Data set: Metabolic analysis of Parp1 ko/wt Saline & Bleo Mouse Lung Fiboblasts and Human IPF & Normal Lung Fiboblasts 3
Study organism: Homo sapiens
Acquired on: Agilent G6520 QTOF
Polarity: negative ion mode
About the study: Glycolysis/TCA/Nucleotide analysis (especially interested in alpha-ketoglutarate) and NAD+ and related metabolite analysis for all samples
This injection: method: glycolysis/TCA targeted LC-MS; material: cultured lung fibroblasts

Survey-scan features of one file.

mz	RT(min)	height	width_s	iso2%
393.766	8.60	9.9e2	21	-
129.091	8.60	9.5e2	68	-
773.534	8.60	7.6e2	9	-
253.218	8.62	1.1e3	9	-
772.524	8.65	1.6e3	12	-
301.161	8.65	9.2e2	15	-
168.077	8.67	7.3e2	30	-
744.516	8.69	1.3e3	18	-
897.026	8.69	7.4e2	8	-
848.543	8.70	1.8e3	47	-
853.577	8.70	7.2e2	41	-
193.055	8.72	1.4e3	13	-
748.520	8.72	1.0e3	10	-
383.118	8.72	7.3e2	19	-
406.148	8.74	1.7e3	27	-
825.542	8.74	1.6e3	8	-
381.251	8.74	1.3e3	14	-
464.161	8.74	8.8e2	19	-
748.513	8.74	8.5e2	31	-
145.090	8.74	7.4e2	32	-
771.241	8.75	9.4e2	34	-
304.052	8.77	2.8e3	40	-
807.988	8.77	2.0e3	121	-
746.507	8.77	1.7e3	14	-
897.018	8.77	1.1e3	32	-
442.124	8.77	1.0e3	13	-
183.004	8.77	8.9e2	12	-
935.966	8.77	8.8e2	11	-
305.244	8.77	8.1e2	27	-
959.978	8.79	2.5e3	31	-
693.971	8.79	1.0e3	12	-
340.997	8.79	9.8e2	10	-
796.022	8.79	9.7e2	30	-
303.225	8.79	9.5e2	32	-
208.071	8.79	9.4e2	54	-
176.989	8.79	7.6e2	28	-
151.050	8.79	7.4e2	6	-
294.072	8.80	9.6e2	10	-
177.039	8.80	7.7e2	10	-
325.029	8.82	1.3e3	31	-
161.044	8.82	9.6e2	7	-
157.085	8.82	8.7e2	29	-
541.135	8.84	2.2e3	46	-
278.151	8.84	1.8e3	16	37
269.243	8.84	9.7e2	13	-
188.104	8.84	7.8e2	27	-
130.087	8.84	7.4e2	43	-
406.151	8.85	1.8e3	10	-
789.793	8.87	7.9e2	12	-
199.169	8.87	7.7e2	65	-
173.098	8.90	7.6e2	15	-
157.122	8.92	2.4e3	108	-
331.129	8.92	1.8e3	14	-
193.053	8.92	1.6e3	24	-
485.121	8.92	1.2e3	27	-
172.097	8.92	7.5e2	4	-
331.124	8.94	1.9e3	18	-
235.179	8.94	9.6e2	29	-
369.227	8.95	2.0e3	38	-
286.103	8.95	1.2e3	9	-
171.053	8.95	1.2e3	10	-
130.085	8.95	1.0e3	12	-
841.569	8.97	1.0e3	14	-
405.203	8.97	9.9e2	23	-
269.244	8.97	8.5e2	10	-
241.216	8.99	2.4e3	23	-
74.024	8.99	2.0e3	20	-
300.111	8.99	1.1e3	16	-
163.040	8.99	1.1e3	23	-
311.171	8.99	8.0e2	8	-
263.074	8.99	7.4e2	9	-
237.144	8.99	7.3e2	14	-
381.108	9.00	3.3e3	15	-
286.098	9.00	1.1e3	21	-
252.156	9.00	1.0e3	15	-
736.502	9.00	9.2e2	25	-
578.196	9.00	8.0e2	5	-
223.021	9.00	7.5e2	26	-
352.120	9.02	3.1e3	22	-
393.088	9.02	1.8e3	13	-
253.216	9.02	1.3e3	72	-
192.066	9.02	1.3e3	22	-
235.177	9.02	7.3e2	12	-
408.148	9.04	1.4e3	19	-
390.210	9.04	1.3e3	15	-
706.465	9.04	1.3e3	18	-
407.205	9.04	8.0e2	14	-
158.082	9.05	1.0e3	19	-
841.577	9.05	9.2e2	12	-
261.059	9.07	2.0e3	43	-
1176.232	9.07	1.7e3	8	-
128.033	9.07	1.2e3	28	-
1046.008	9.07	1.2e3	42	-
410.127	9.07	1.0e3	20	-
603.954	9.07	9.7e2	24	-
828.991	9.07	9.0e2	18	-
305.247	9.07	8.9e2	15	-
357.933	9.07	8.7e2	24	-
150.934	9.07	7.8e2	24	-
423.089	9.07	7.4e2	21	-
204.065	9.09	7.3e2	16	-
247.040	9.10	2.9e3	24	-
391.207	9.10	2.1e3	16	-
285.103	9.10	1.9e3	30	-
286.975	9.10	1.6e3	9	-
684.596	9.10	7.4e2	10	-
602.149	9.12	3.0e3	20	25
117.055	9.12	2.5e3	25	-
790.224	9.12	1.1e3	25	-
311.167	9.12	1.1e3	31	-
684.601	9.12	9.8e2	21	-
353.125	9.12	9.0e2	15	-
371.242	9.12	8.8e2	15	-
451.088	9.12	8.8e2	25	-
631.146	9.14	1.1e3	20	-
658.176	9.14	7.8e2	13	-
852.178	9.17	1.3e3	16	-
193.055	9.17	1.0e3	8	-
787.035	9.17	8.0e2	17	-
537.004	9.17	8.0e2	37	-
183.006	9.17	7.8e2	41	-
629.177	9.19	2.8e3	39	-
347.005	9.19	1.3e3	19	-
977.194	9.19	1.2e3	37	45
1003.201	9.19	9.1e2	8	-
470.101	9.20	8.4e2	18	-
631.152	9.20	8.3e2	9	-
484.120	9.22	1.9e3	12	-
1102.210	9.22	1.1e3	17	-
995.025	9.22	1.0e3	45	-
348.999	9.22	9.6e2	11	-
228.160	9.22	7.9e2	9	-
896.031	9.24	3.4e3	25	-
503.044	9.24	1.3e3	9	-
630.175	9.25	1.3e3	34	-
727.164	9.25	1.2e3	18	-
1190.144	9.27	9.3e2	13	-
1189.124	9.30	2.2e3	8	-
128.030	9.30	1.3e3	5	-
875.578	9.30	7.5e2	12	-
938.600	9.34	8.5e2	12	-
174.992	9.34	7.7e2	17	-
1064.615	9.35	1.4e3	21	-
874.592	9.35	1.4e3	14	-
1065.116	9.35	8.6e2	17	-
1000.594	9.35	7.6e2	15	-
1126.619	9.37	2.6e3	22	-
627.063	9.37	1.6e3	29	-
879.095	9.37	1.2e3	11	-
1190.622	9.37	8.6e2	18	-
753.074	9.39	2.9e3	29	-
1128.120	9.39	2.4e3	23	-
376.031	9.39	1.3e3	28	-
303.227	9.39	7.2e2	12	-
937.098	9.40	1.5e3	20	-
503.042	9.42	1.9e3	23	-
628.058	9.42	1.1e3	24	-
117.056	9.44	1.2e3	12	-
1021.089	9.44	1.0e3	37	-
269.246	9.44	7.6e2	30	-
1000.606	9.44	7.4e2	22	-
1005.975	9.45	1.2e3	8	-
1127.618	9.45	1.1e3	10	-
875.588	9.45	1.0e3	22	-
470.107	9.45	8.4e2	7	-
1129.125	9.45	7.5e2	15	-
127.006	9.47	2.8e3	32	-
252.020	9.47	9.1e2	26	-
261.063	9.47	8.2e2	7	-
936.598	9.49	2.0e3	24	-
879.087	9.49	1.1e3	15	-
174.990	9.49	7.3e2	10	-
1004.096	9.50	7.8e2	8	-
223.019	9.52	8.7e2	12	-
193.051	9.54	9.6e2	12	-
121.030	9.55	2.2e3	35	-
494.241	9.55	2.2e3	18	-
171.099	9.55	8.5e2	5	-
242.174	9.57	8.4e2	13	-
896.048	9.59	2.2e3	7	-
375.039	9.59	8.0e2	13	-
193.054	9.60	1.0e3	11	-
437.072	9.62	7.4e2	37	-
135.034	9.64	9.7e2	10	-
727.160	9.65	9.1e2	21	-
214.145	9.65	8.6e2	11	-
771.060	9.67	1.4e3	44	-
912.048	9.67	7.3e2	39	52
521.031	9.69	1.9e3	56	-
646.048	9.69	7.3e2	46	-
168.015	9.70	1.1e3	29	-
167.021	9.70	1.1e3	26	-
787.034	9.70	9.1e2	17	-
117.017	9.70	7.8e2	35	-
152.001	9.74	2.4e3	21	-
896.036	9.74	2.3e3	9	-
74.024	9.75	1.8e3	30	-
647.157	9.75	1.4e3	28	-
196.028	9.75	9.6e2	13	-
178.048	9.77	1.4e3	41	-
299.102	9.77	1.0e3	33	-
242.078	9.77	8.0e2	19	-
410.129	9.77	7.8e2	38	-
221.025	9.79	7.8e2	15	-
253.215	9.80	1.1e3	19	-
303.047	9.80	7.4e2	14	-
176.044	9.82	1.2e3	26	-
482.123	9.82	7.9e2	9	-
470.102	9.84	3.3e3	58	-
171.137	9.85	1.6e3	70	-
305.022	9.85	1.1e3	28	-
316.116	9.85	9.0e2	47	-
896.016	9.87	2.5e3	72	-
286.976	9.87	1.8e3	48	-
780.027	9.87	1.3e3	92	-
958.239	9.87	1.1e3	13	-
183.007	9.87	7.4e2	16	-
199.168	9.87	7.3e2	32	-
193.052	9.89	1.2e3	24	-
381.108	9.90	1.4e3	39	-
222.133	9.90	1.0e3	23	-
121.033	9.92	1.3e3	8	-
802.558	9.94	9.2e2	70	-
147.065	9.97	2.1e3	34	-
241.217	9.99	2.3e3	87	-
285.103	9.99	1.6e3	53	-
984.001	9.99	1.5e3	13	-
856.978	9.99	9.6e2	11	-
693.972	9.99	8.0e2	17	-
269.245	9.99	7.3e2	25	-
1031.013	10.00	1.4e3	134	-
227.201	10.00	1.3e3	24	-
253.217	10.00	1.1e3	13	-
261.134	10.00	9.1e2	15	-
222.134	10.00	8.4e2	19	-
982.319	10.00	8.2e2	11	-
299.002	10.02	1.2e3	79	-
471.104	10.02	1.1e3	43	-
196.027	10.04	8.4e2	19	-
292.063	10.05	1.5e3	38	-
167.026	10.05	7.7e2	15	-
171.102	10.07	1.0e3	34	-
180.067	10.07	8.9e2	9	-
227.068	10.07	8.1e2	11	-
261.132	10.07	7.6e2	8	-
269.249	10.07	7.4e2	9	-
109.040	10.09	1.8e3	34	-
136.891	10.09	1.4e3	56	-
1080.012	10.09	7.4e2	24	-
665.212	10.09	7.3e2	51	-
790.227	10.12	2.1e3	61	-
203.020	10.14	1.4e3	26	-
490.149	10.14	1.4e3	29	-
129.091	10.14	7.3e2	39	-
143.106	10.15	1.2e3	46	-
253.219	10.15	7.8e2	6	-
366.137	10.17	7.3e2	25	-
365.134	10.20	3.0e3	31	-
171.101	10.22	9.5e2	42	-
193.053	10.24	1.3e3	43	-
401.110	10.25	8.0e2	19	-
227.200	10.27	1.4e3	27	-
352.119	10.29	1.1e3	21	-
196.029	10.32	1.0e3	12	-
181.967	10.34	1.2e3	15	-
311.164	10.34	8.8e2	9	-
261.130	10.35	1.0e3	14	-
1008.003	10.35	8.5e2	38	-
817.578	10.37	7.5e2	27	-
286.973	10.39	8.5e2	8	-
284.267	10.42	1.0e3	27	-
171.099	10.42	8.1e2	10	-
176.043	10.44	1.0e3	42	-
370.234	10.44	7.3e2	4	-
339.034	10.45	1.2e3	10	-
872.636	10.45	7.9e2	74	-
367.213	10.45	7.4e2	13	-
783.899	10.45	7.3e2	28	-
407.202	10.47	1.5e3	60	-
984.001	10.47	1.4e3	16	-
311.168	10.47	7.4e2	68	-
297.099	10.49	2.6e3	10	-
305.032	10.49	1.1e3	18	-
775.900	10.52	1.8e3	18	-
405.203	10.54	3.1e3	62	-
264.108	10.54	2.0e3	28	-
406.204	10.54	1.4e3	21	-
682.589	10.54	8.3e2	51	-
831.958	10.54	8.2e2	23	-
274.052	10.55	1.7e3	16	-
325.099	10.55	9.0e2	12	-
327.017	10.55	8.2e2	17	-
245.093	10.55	8.1e2	21	-
728.994	10.57	8.7e2	54	-
325.019	10.59	1.6e3	46	-
242.079	10.60	1.6e3	38	-
747.518	10.60	7.9e2	20	-
292.071	10.62	1.3e3	21	-
877.944	10.62	9.3e2	8	-
423.093	10.62	8.8e2	13	-
171.135	10.62	8.5e2	17	-
768.528	10.62	8.5e2	29	-
303.051	10.64	1.6e3	37	-
250.092	10.65	2.4e3	33	-
465.102	10.65	1.5e3	20	45
227.112	10.65	1.4e3	33	-
313.121	10.69	1.4e3	31	-
345.091	10.69	1.3e3	37	-
877.443	10.69	1.2e3	16	-
684.599	10.69	8.7e2	51	-
1034.991	10.69	8.5e2	95	-
187.102	10.69	7.6e2	23	-
361.043	10.70	3.1e3	16	-
261.133	10.70	2.0e3	31	-
325.104	10.70	9.3e2	22	-
885.438	10.70	7.7e2	16	-
880.265	10.70	7.5e2	23	-
429.104	10.72	3.4e3	18	-
551.245	10.72	2.0e3	20	-
704.191	10.72	1.5e3	33	-
325.101	10.74	8.1e2	7	-
263.056	10.75	1.9e3	32	-
452.089	10.75	1.0e3	20	-
195.033	10.75	8.6e2	15	-
235.039	10.77	8.9e2	19	-
388.133	10.77	7.8e2	14	-
78.959	10.79	1.1e3	16	-
688.122	10.79	8.2e2	17	-
114.020	10.80	2.7e3	31	-
204.066	10.80	1.8e3	20	-
132.048	10.80	1.7e3	8	-
132.011	10.80	1.5e3	27	-
316.062	10.80	9.8e2	26	-
765.448	10.82	1.1e3	12	-
202.052	10.82	9.6e2	13	-
807.989	10.84	1.6e3	63	-
248.043	10.85	2.8e3	43	-
216.052	10.85	2.3e3	21	-
155.064	10.85	2.3e3	28	-
183.963	10.85	8.8e2	20	-
568.998	10.87	1.3e3	16	-
124.999	10.87	1.0e3	5	-
313.116	10.87	9.3e2	16	-
181.965	10.89	2.2e3	41	-
210.930	10.89	1.2e3	8	-
511.043	10.89	1.0e3	13	-
423.089	10.89	7.2e2	6	-
298.992	10.90	2.9e3	10	-
273.013	10.90	2.2e3	17	-
189.013	10.90	1.6e3	7	-
316.065	10.90	1.1e3	5	-
286.933	10.90	1.0e3	7	-
135.033	10.90	9.2e2	9	-
746.082	10.90	8.6e2	10	-
253.217	10.90	7.2e2	41	-
509.042	10.92	2.5e3	18	-
567.001	10.92	1.9e3	15	-
684.916	10.92	1.0e3	15	-
626.960	10.92	1.0e3	10	-
572.297	10.94	3.4e3	13	10
212.021	10.94	9.3e2	18	-
329.095	10.94	7.5e2	16	-
626.954	10.95	1.3e3	18	-
624.959	10.95	1.2e3	15	-
195.033	10.95	9.9e2	8	-
682.924	10.95	9.2e2	12	-
203.020	10.95	9.1e2	31	-
391.916	10.97	1.5e3	20	-
742.875	10.97	7.4e2	14	-
623.751	10.99	1.3e3	17	-
800.833	10.99	8.6e2	12	-
759.148	10.99	8.0e2	32	-
193.051	10.99	7.3e2	9	-
272.153	10.99	7.3e2	12	-
582.255	11.00	2.8e3	15	42
445.880	11.00	2.4e3	19	-
505.838	11.00	2.2e3	17	-
132.047	11.00	1.8e3	15	-
152.995	11.00	1.7e3	28	-
681.707	11.00	1.2e3	17	-
125.007	11.00	7.5e2	9	-
445.883	11.02	2.1e3	25	-
449.875	11.02	1.7e3	17	-
333.959	11.02	9.5e2	24	-
683.706	11.02	7.9e2	23	-
305.029	11.02	7.6e2	12	-
268.085	11.02	7.5e2	30	-
164.038	11.04	2.2e3	31	-
983.996	11.04	1.6e3	59	-
563.794	11.04	1.5e3	16	-
628.232	11.04	1.1e3	13	-
561.799	11.04	7.8e2	14	-
662.194	11.04	7.7e2	18	-
1005.968	11.05	2.2e3	51	-
604.235	11.05	2.0e3	15	-
507.834	11.05	1.5e3	18	-
503.838	11.05	1.4e3	14	-
935.970	11.05	9.6e2	6	-
146.069	11.05	9.6e2	12	-
973.492	11.05	9.0e2	17	-
